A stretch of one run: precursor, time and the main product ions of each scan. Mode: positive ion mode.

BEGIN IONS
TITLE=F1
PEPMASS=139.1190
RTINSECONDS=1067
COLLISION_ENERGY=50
70.0650 50
92.1099 100
136.0517 45
END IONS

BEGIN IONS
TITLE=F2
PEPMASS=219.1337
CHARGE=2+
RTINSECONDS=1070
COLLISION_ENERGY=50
55.3986 21
56.0495 38
60.0443 58
72.0808 50
74.0600 100
74.3581 19
84.0809 53
86.0965 68
109.4306 18
118.0870 26
132.1013 20
188.1173 18
228.4003 49
228.4327 67
286.7710 21
315.7887 20
END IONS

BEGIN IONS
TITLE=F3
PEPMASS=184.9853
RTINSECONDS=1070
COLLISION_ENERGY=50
47.1664 91
63.4545 89
73.0997 100
161.5054 84
END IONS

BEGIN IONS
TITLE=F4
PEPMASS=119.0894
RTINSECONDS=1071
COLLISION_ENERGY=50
56.0575 37
68.8922 27
73.0841 100
119.0909 33
END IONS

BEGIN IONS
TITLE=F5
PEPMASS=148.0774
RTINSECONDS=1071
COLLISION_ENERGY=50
84.0443 100
85.0843 63
102.1220 21
131.0895 29
END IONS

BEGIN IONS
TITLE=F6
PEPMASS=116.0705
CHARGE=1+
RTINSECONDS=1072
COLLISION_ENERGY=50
70.0650 100
116.0705 22
END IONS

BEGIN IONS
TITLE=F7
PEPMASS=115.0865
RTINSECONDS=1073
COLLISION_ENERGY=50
70.0650 100
115.0872 12
END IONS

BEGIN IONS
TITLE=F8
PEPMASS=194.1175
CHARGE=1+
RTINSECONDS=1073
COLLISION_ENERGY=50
51.1388 56
129.2056 52
135.0441 100
153.5151 52
END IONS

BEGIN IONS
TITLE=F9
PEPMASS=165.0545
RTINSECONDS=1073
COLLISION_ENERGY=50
95.0497 45
101.9283 35
119.0493 44
120.0809 51
123.0440 100
END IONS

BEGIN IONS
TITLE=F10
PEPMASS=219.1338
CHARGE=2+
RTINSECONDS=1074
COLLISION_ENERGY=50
56.0493 20
59.6894 18
60.0444 68
62.2081 15
72.0808 30
72.7634 14
74.0601 100
78.4278 15
82.5439 15
84.0805 31
86.0963 77
117.5410 14
132.1019 28
158.0934 17
173.1286 22
207.9160 17
228.4097 81
337.9000 15
339.6992 16
356.0777 16
END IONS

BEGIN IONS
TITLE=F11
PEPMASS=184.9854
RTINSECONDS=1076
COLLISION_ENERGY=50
47.9989 90
69.0406 98
113.0945 95
120.8948 100
146.8714 95
END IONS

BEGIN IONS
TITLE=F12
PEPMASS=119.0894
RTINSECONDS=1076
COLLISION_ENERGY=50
40.9714 28
43.9412 29
73.0843 100
111.9120 28
END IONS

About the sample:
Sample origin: Escherichia coli
Acquired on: Thermo Orbitrap Exploris 240
Time: 2 h
Treatment: untreated growth control
Strain: clinical isolate
Material: culture supernatant
Sample: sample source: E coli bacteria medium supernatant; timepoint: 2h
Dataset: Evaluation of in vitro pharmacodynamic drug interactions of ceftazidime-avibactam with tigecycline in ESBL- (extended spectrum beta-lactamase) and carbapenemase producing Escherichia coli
